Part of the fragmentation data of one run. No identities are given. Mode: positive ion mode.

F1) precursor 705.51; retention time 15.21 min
371.45,92;
416.40,71;
609.44,31;
615.38,35;
651.35,73;
669.35,198;
687.20,1000;
687.75,32;
688.56,104

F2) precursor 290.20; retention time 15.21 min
86.04,48;
109.05,541;
109.84,108;
136.17,64;
149.07,62;
149.99,71;
176.24,82;
183.16,44;
185.45,37;
198.15,67;
211.05,126;
213.12,116;
214.03,31;
220.88,35;
222.38,37;
226.93,105;
234.19,90;
244.00,50;
245.20,1000;
247.85,91;
249.09,112;
254.35,106;
255.15,342;
262.16,59;
266.72,70;
269.87,228;
272.08,424;
272.91,386;
280.67,118;
290.06,95

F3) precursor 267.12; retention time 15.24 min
88.87,34;
95.08,44;
100.20,57;
105.00,41;
119.09,120;
120.81,109;
123.30,86;
141.75,44;
147.09,109;
149.22,37;
154.04,43;
155.03,65;
165.10,113;
171.27,91;
175.07,37;
183.12,76;
193.22,87;
207.25,181;
209.24,99;
211.02,166;
221.05,116;
222.11,62;
223.15,258;
224.18,41;
225.15,810;
225.93,232;
231.12,88;
234.99,58;
238.26,96;
242.94,36;
246.34,125;
247.26,49;
249.17,1000;
250.18,58;
251.14,84;
267.23,524

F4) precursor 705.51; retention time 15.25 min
514.89,109;
614.91,128;
653.37,68;
671.13,49;
689.33,1000

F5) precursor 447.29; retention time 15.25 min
250.53,17;
253.11,12;
273.11,12;
287.24,58;
331.10,90;
332.94,13;
375.18,47;
382.99,28;
385.99,32;
387.92,21;
389.38,115;
390.05,9;
399.37,20;
401.20,27;
411.04,46;
411.59,20;
429.15,267;
430.37,35;
438.26,43;
447.40,1000

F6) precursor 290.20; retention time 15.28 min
121.28,39;
127.17,66;
161.12,32;
167.01,673;
175.03,103;
193.87,106;
202.12,182;
213.30,84;
217.53,48;
229.15,85;
230.37,45;
245.31,139;
246.10,814;
249.68,96;
251.40,44;
252.47,79;
255.45,58;
259.09,76;
264.45,108;
270.39,96;
273.23,1000;
274.20,233;
290.35,220

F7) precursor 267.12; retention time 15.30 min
85.16,171;
100.04,94;
107.20,166;
132.07,302;
177.03,111;
182.00,284;
186.22,353;
190.03,95;
192.05,80;
193.93,581;
198.33,36;
205.15,318;
208.05,402;
212.26,871;
217.37,100;
223.16,699;
225.20,576;
226.05,318;
226.95,344;
231.70,196;
238.96,183;
241.25,251;
244.78,94;
247.16,960;
249.55,556;
250.09,1000;
251.27,435;
259.16,524;
267.24,187

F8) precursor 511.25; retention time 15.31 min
267.04,895;
268.13,845;
269.06,1000;
428.43,37;
466.98,61;
472.39,44;
481.15,40;
494.99,105

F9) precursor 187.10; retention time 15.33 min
82.98,32;
96.71,56;
100.92,128;
110.98,1000;
114.84,92;
124.84,96;
128.91,410;
142.91,65;
145.84,277;
168.99,298;
187.09,49

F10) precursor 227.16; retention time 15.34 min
95.09,72;
96.94,149;
109.07,32;
113.06,188;
127.30,50;
135.01,50;
140.91,872;
141.55,32;
144.24,54;
149.05,39;
158.91,1000;
163.09,49;
168.92,66;
171.18,51;
175.10,37;
177.05,89;
182.01,35;
183.21,56;
185.87,70;
187.10,33;
191.01,169;
203.44,54;
206.13,158;
209.08,781;
227.03,211

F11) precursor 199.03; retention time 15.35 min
66.93,121;
68.91,263;
70.91,72;
71.94,146;
78.93,170;
80.96,273;
82.89,597;
83.94,101;
85.03,50;
86.05,118;
92.98,310;
94.95,292;
95.94,73;
96.94,625;
97.99,65;
99.07,44;
99.98,231;
106.98,335;
109.05,68;
110.01,43;
110.94,216;
113.95,230;
120.97,440;
124.00,64;
124.97,147;
128.07,127;
135.05,128;
139.04,73;
142.12,72;
142.97,49;
156.36,81;
157.88,504;
163.07,125;
180.09,107;
180.99,163;
199.18,1000

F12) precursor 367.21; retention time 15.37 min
133.37,84;
158.78,42;
169.04,51;
197.04,31;
201.31,124;
201.91,83;
211.03,114;
217.02,1000;
219.37,45;
227.15,130;
233.01,89;
237.28,38;
259.29,185;
260.95,38;
293.33,73;
295.17,93;
296.12,110;
303.29,272;
307.16,148;
321.05,44;
326.04,451;
331.01,143;
348.19,524;
349.25,705;
350.05,134;
367.28,67

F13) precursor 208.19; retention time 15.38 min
88.91,40;
95.10,41;
136.13,1000;
148.93,189;
160.59,48;
161.91,32;
164.11,74;
165.07,54;
166.07,63;
166.81,830;
179.97,583;
184.85,215;
187.22,100;
190.15,174;
190.88,220;
196.21,115;
208.05,298

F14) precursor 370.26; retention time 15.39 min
183.30,81;
259.04,62;
264.35,35;
287.78,32;
299.15,283;
307.01,59;
316.45,175;
317.11,1000;
328.26,172;
335.12,153;
346.80,42;
351.74,50;
352.33,259;
352.95,69;
358.29,49

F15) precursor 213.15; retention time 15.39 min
82.82,31;
88.02,139;
118.95,131;
131.12,62;
134.93,32;
152.90,63;
163.04,77;
166.83,1000;
171.25,87;
171.79,127;
176.76,42;
185.20,84;
194.41,85;
195.10,451;
201.09,61;
213.12,191

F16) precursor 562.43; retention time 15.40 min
196.95,188;
322.18,199;
343.00,138;
393.13,75;
428.72,497;
495.04,75;
502.76,403;
509.03,98;
526.16,188;
527.24,422;
544.13,1000;
544.68,195;
545.29,217;
548.67,155;
552.90,279

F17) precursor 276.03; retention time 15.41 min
91.21,38;
193.91,61;
196.21,41;
210.17,32;
215.23,46;
218.45,45;
221.20,87;
221.70,57;
223.91,33;
229.26,131;
230.99,189;
232.17,82;
234.77,1000;
239.34,51;
245.25,121;
252.61,33;
257.15,118;
258.20,163;
259.08,131;
276.35,272

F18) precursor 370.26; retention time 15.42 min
110.82,49;
129.03,309;
146.94,722;
156.24,52;
174.82,53;
183.02,101;
187.03,36;
239.22,68;
240.42,33;
241.01,426;
250.98,34;
259.09,1000;
263.16,70;
267.04,30;
289.88,60;
300.19,326;
316.97,91;
318.05,973;
328.89,66;
329.63,74;
334.98,70;
341.33,43;
347.50,46;
348.23,92;
353.14,303;
353.88,132

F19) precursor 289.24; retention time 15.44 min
108.97,528;
137.08,49;
140.03,34;
145.07,60;
146.99,39;
150.92,40;
155.06,54;
156.87,43;
184.09,56;
185.09,36;
187.03,150;
189.11,86;
191.10,56;
192.12,38;
207.12,148;
211.17,152;
212.86,153;
215.30,212;
216.84,149;
221.02,249;
229.13,175;
231.25,101;
232.91,249;
243.07,76;
247.76,360;
253.06,225;
253.63,117;
257.17,34;
258.85,103;
260.95,217;
262.31,102;
271.13,1000;
289.36,168

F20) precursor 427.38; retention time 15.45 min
128.90,809;
146.94,71;
211.08,42;
251.31,90;
263.28,36;
268.54,780;
269.17,1000;
275.08,33;
287.04,583;
301.20,59;
307.08,88;
353.08,37;
371.85,44;
381.41,51;
385.42,68;
386.38,46;
391.35,188;
398.92,45;
408.87,262;
409.45,59;
417.68,81

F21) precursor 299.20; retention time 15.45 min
129.11,45;
131.11,77;
143.21,44;
157.06,61;
159.06,68;
167.11,34;
169.19,132;
171.02,120;
181.23,53;
183.11,77;
185.18,142;
195.12,31;
197.19,139;
199.15,110;
207.05,39;
211.00,91;
211.62,74;
213.21,36;
215.17,161;
221.01,121;
225.05,58;
227.12,32;
228.83,222;
233.22,56;
235.05,91;
239.19,230;
253.17,197;
257.05,234;
263.13,329;
263.87,57;
270.45,53;
271.17,95;
281.20,1000;
299.14,54

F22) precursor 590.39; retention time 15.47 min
185.65,139;
411.76,134;
424.22,58;
432.46,279;
457.61,117;
487.49,202;
494.00,226;
512.02,330;
518.52,521;
521.61,111;
542.41,215;
548.95,308;
552.79,297;
554.12,112;
570.18,260;
572.16,1000;
573.06,264;
574.32,312

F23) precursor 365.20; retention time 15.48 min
153.04,47;
161.11,37;
171.03,174;
173.12,43;
175.31,180;
177.11,57;
203.25,154;
215.17,130;
216.11,37;
220.20,51;
227.25,102;
228.95,49;
231.49,167;
233.23,129;
245.96,47;
249.26,149;
270.75,143;
276.29,105;
301.36,154;
306.87,101;
311.29,230;
316.05,50;
318.18,151;
320.21,176;
323.51,691;
324.04,397;
329.32,241;
333.13,606;
335.36,43;
344.65,183;
346.27,146;
347.14,1000;
365.35,192

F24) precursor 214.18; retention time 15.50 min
71.02,128;
80.84,60;
84.96,42;
88.25,67;
94.95,45;
100.07,103;
119.95,36;
130.95,40;
132.96,140;
148.15,148;
151.12,72;
157.94,324;
163.11,51;
166.90,229;
167.84,687;
168.79,168;
170.84,417;
172.26,376;
173.07,1000;
182.24,64;
187.15,135;
190.96,35;
193.25,845;
196.14,663;
202.21,171;
205.31,212;
214.12,525

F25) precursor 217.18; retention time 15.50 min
72.95,317;
80.92,56;
91.03,80;
100.95,67;
109.11,31;
110.97,108;
121.17,69;
123.20,49;
127.00,255;
129.32,73;
133.06,136;
135.10,195;
143.22,152;
145.09,268;
149.13,33;
151.11,43;
155.04,156;
157.13,168;
159.33,68;
163.08,69;
170.97,196;
172.25,263;
172.91,108;
174.91,143;
175.94,808;
182.28,62;
189.00,315;
195.95,390;
196.50,994;
198.94,1000;
200.08,226;
205.21,154;
207.77,106

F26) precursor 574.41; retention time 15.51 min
199.04,33;
263.41,32;
295.06,57;
317.25,52;
339.30,62;
364.40,51;
365.28,102;
423.25,62;
441.51,86;
458.74,114;
480.39,83;
496.64,101;
499.17,59;
528.78,68;
530.48,47;
538.29,227;
544.45,55;
556.13,67;
557.26,1000

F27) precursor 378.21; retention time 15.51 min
145.03,225;
151.13,36;
160.95,31;
165.95,68;
195.20,33;
197.12,51;
207.97,63;
216.60,51;
229.11,34;
255.07,453;
259.04,30;
266.84,42;
288.86,93;
289.40,49;
296.23,142;
297.07,275;
307.34,65;
310.76,47;
327.97,92;
328.59,198;
333.17,64;
336.97,72;
342.28,49;
343.08,99;
345.70,110;
346.26,50;
347.09,63;
360.20,351;
360.97,1000;
361.58,50;
362.34,63;
369.24,87;
378.20,124

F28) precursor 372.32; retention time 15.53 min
128.96,425;
129.95,94;
146.89,1000;
147.98,429;
156.22,93;
172.74,118;
177.08,268;
212.97,52;
225.21,67;
227.29,78;
237.12,57;
240.67,76;
241.79,136;
246.16,256;
249.11,65;
259.08,818;
260.07,636;
264.11,85;
273.22,78;
274.00,650;
288.25,212;
303.40,162;
309.28,436;
313.44,76;
316.25,97;
319.07,143;
321.13,235;
327.11,223;
328.20,121;
330.72,262;
335.91,440;
337.04,112;
352.05,220;
354.44,356;
355.13,215;
360.01,679

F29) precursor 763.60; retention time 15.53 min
413.33,42;
645.12,320;
689.55,204;
706.78,274;
710.33,1000;
745.26,335

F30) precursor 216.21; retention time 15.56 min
108.00,33;
154.17,65;
160.04,34;
170.05,55;
171.18,227;
174.99,515;
188.11,111;
188.93,60;
195.28,196;
195.98,162;
197.95,1000;
199.09,200;
204.96,296;
216.18,456

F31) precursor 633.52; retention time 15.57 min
455.27,218;
492.98,443;
497.98,1000;
519.17,54;
548.50,86;
555.14,967;
557.87,499;
569.01,663;
575.45,411;
597.05,288;
615.11,915;
616.02,776

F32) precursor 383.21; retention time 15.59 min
174.99,260;
181.13,202;
189.12,640;
221.03,79;
231.03,151;
241.17,33;
244.92,32;
266.89,181;
269.24,306;
275.21,57;
291.25,47;
295.10,394;
299.08,239;
302.00,31;
328.88,105;
337.17,43;
338.24,168;
339.54,146;
347.33,573;
348.21,117;
351.30,61;
365.03,1000;
366.24,320

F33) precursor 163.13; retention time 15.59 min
73.20,12;
82.95,32;
84.79,32;
88.98,131;
91.03,65;
104.89,34;
107.06,399;
113.01,37;
116.94,13;
120.88,69;
122.02,211;
132.94,30;
133.55,43;
135.10,28;
136.11,30;
140.03,14;
142.00,52;
142.63,60;
145.03,154;
146.12,21;
151.35,31;
154.07,56;
157.41,21;
162.98,1000

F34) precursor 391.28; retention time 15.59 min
117.94,75;
133.17,101;
149.16,916;
149.97,1000;
151.06,903;
167.08,495;
167.95,261;
171.28,135;
240.86,50;
249.02,136;
256.74,207;
260.69,194;
261.25,136;
262.55,173;
276.86,114;
280.05,100;
280.93,343;
301.23,126;
306.39,265;
314.32,269;
322.32,131;
329.22,209;
333.35,294;
335.46,399;
337.22,84;
357.03,96;
361.17,185;
375.13,551;
375.66,390

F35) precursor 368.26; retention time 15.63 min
140.11,34;
165.55,31;
199.91,34;
286.04,32;
315.16,44;
326.91,117;
333.03,55;
349.65,48;
350.58,267;
351.09,1000

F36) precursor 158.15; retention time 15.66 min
73.91,249;
102.07,99;
106.92,282;
116.87,1000;
137.50,163;
140.05,42;
146.18,70;
158.03,881

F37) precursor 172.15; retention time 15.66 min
73.01,41;
85.99,41;
87.98,159;
88.93,1000;
89.82,568;
116.09,50;
125.86,699;
130.14,337;
130.84,242;
136.00,39;
144.21,89;
149.03,50;
150.23,66;
150.97,233;
151.53,232;
154.00,145;
154.99,324;
160.42,181;
162.97,201;
169.16,48;
172.10,742

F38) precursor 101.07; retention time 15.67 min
58.87,425;
59.78,1000;
72.94,153;
79.99,55

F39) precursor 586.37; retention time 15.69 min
199.23,283;
225.32,281;
243.12,216;
269.08,68;
312.38,161;
331.18,465;
357.05,350;
373.41,187;
377.14,283;
387.25,46;
464.81,92;
490.59,463;
528.21,432;
528.89,248;
533.53,86;
545.21,502;
551.15,1000;
562.45,141;
563.27,340

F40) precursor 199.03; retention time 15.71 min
66.88,112;
68.94,356;
69.98,68;
71.00,75;
71.98,121;
78.86,206;
81.00,390;
82.91,667;
84.06,80;
84.95,50;
85.98,120;
93.05,280;
95.05,320;
96.06,93;
96.95,693;
97.96,112;
99.95,232;
106.97,452;
109.00,73;
109.90,52;
111.01,333;
113.97,174;
121.00,424;
122.10,64;
124.01,82;
124.99,174;
128.04,178;
135.16,115;
156.16,79;
157.33,79;
157.93,700;
163.09,148;
178.28,88;
180.08,79;
181.07,214;
199.10,1000

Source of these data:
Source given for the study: sea water
MS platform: TSQ Vantage (Thermo Scientific)
Method: reverse phase LC, TSQ Vantage SRM, ESI
Setting: coastal bay, surface water
Material: surface seawater
Title: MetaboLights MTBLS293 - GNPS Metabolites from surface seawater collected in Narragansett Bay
